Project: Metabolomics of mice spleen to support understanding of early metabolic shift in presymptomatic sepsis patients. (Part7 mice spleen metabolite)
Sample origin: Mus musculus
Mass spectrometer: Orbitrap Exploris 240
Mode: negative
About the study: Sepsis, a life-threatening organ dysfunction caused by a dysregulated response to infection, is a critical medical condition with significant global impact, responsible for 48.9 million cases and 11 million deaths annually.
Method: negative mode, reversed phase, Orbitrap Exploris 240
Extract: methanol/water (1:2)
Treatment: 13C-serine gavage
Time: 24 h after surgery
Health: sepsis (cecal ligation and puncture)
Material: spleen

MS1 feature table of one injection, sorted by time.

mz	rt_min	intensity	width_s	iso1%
658.459	6.66	3.5e5	4	-
391.220	6.66	3.2e5	2	-
484.278	6.66	3.0e5	3	21
904.959	6.66	2.8e5	3	105
494.223	6.66	2.6e5	3	-
380.230	6.66	2.4e5	5	21
547.274	6.66	2.0e5	3	-
316.188	6.66	2.0e5	3	-
366.198	6.66	1.9e5	2	-
414.186	6.66	1.5e5	4	-
573.764	6.66	1.3e5	3	-
416.208	6.66	1.2e5	3	-
159.066	6.66	1.2e5	3	-
791.876	6.66	1.2e5	3	-
543.261	6.66	1.1e5	2	-
792.474	6.66	9.8e4	5	-
441.235	6.66	8.1e4	3	-
954.803	6.67	3.1e5	3	122
241.119	6.67	2.5e5	3	-
344.183	6.67	1.8e5	4	-
441.176	6.67	1.3e5	4	-
570.387	6.67	1.1e5	3	-
473.113	6.67	1.0e5	3	-
357.164	6.68	4.2e5	3	-
883.936	6.68	3.9e5	3	94
343.096	6.68	3.4e5	3	-
576.239	6.68	3.2e5	2	-
311.159	6.68	2.6e5	3	-
624.344	6.68	2.2e5	2	-
368.036	6.68	2.0e5	5	-
370.033	6.68	1.4e5	3	-
342.088	6.68	1.3e5	2	-
916.460	6.68	1.3e5	3	137
333.068	6.68	1.2e5	3	-
379.146	6.68	1.2e5	5	-
386.099	6.68	1.1e5	3	-
345.096	6.68	1.1e5	3	-
279.148	6.68	1.0e5	3	-
244.169	6.68	9.0e4	3	-
401.071	6.68	7.7e4	3	-
